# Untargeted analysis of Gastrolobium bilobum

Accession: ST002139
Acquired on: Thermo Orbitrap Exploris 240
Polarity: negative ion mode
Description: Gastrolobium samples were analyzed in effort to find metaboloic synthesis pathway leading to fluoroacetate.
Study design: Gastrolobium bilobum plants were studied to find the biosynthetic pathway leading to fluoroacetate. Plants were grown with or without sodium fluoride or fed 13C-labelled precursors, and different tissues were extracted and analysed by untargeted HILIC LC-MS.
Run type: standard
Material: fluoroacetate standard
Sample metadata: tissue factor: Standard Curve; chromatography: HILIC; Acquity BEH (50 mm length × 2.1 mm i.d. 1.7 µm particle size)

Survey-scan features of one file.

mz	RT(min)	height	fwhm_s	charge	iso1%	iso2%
333.1669	0.20	8.0e4	1	-	-	-
439.1531	0.20	7.6e4	1	-	-	-
327.0541	0.20	7.4e4	1	-	-	-
316.1764	0.20	5.5e4	2	-	-	-
53.6784	0.20	4.8e4	1	-	-	-
194.9886	0.20	4.8e4	7	-	-	-
311.1500	0.20	4.6e4	2	-	-	-
184.9842	0.20	4.3e4	4	-	-	-
285.2071	0.20	3.9e4	2	-	-	-
162.9780	0.20	3.1e4	2	-	-	-
98.0248	0.20	1.9e5	1	-	-	-
435.2713	0.20	1.2e5	1	-	-	-
244.9854	0.20	7.0e4	5	-	-	-
321.1675	0.20	5.1e4	1	-	-	-
257.0124	0.20	5.0e4	1	-	-	-
87.0200	0.20	3.9e4	2	-	-	-
51.0315	0.21	2.3e5	1	-	-	-
279.0946	0.21	2.2e5	1	-	-	-
527.2674	0.21	1.6e5	1	1	34	-
207.0775	0.21	1.1e5	1	-	-	-
132.9001	0.21	8.6e4	1	-	-	-
51.1430	0.21	5.2e4	1	-	-	-
270.0732	0.21	5.0e4	1	-	-	-
288.1819	0.21	4.8e4	2	-	-	-
319.1516	0.21	3.2e4	1	-	-	-
185.9473	0.21	2.9e4	1	-	-	-
257.8566	0.21	2.7e4	3	-	-	-
187.1340	0.21	1.5e5	1	-	-	-
420.2356	0.21	1.3e5	1	-	-	-
332.0218	0.21	1.1e5	1	-	-	-
621.3465	0.21	1.0e5	1	1	54	-
213.1133	0.21	1.0e5	1	-	-	-
243.0875	0.21	8.5e4	1	-	-	-
145.0619	0.21	5.5e4	1	-	-	-
164.0717	0.21	4.1e4	1	-	-	-
271.1916	0.21	3.6e4	1	-	-	-
312.1234	0.21	2.6e4	1	-	-	-
393.1968	0.21	9.5e4	1	-	-	-
300.1817	0.21	5.4e4	1	-	-	-
512.1119	0.21	4.2e4	1	-	-	-
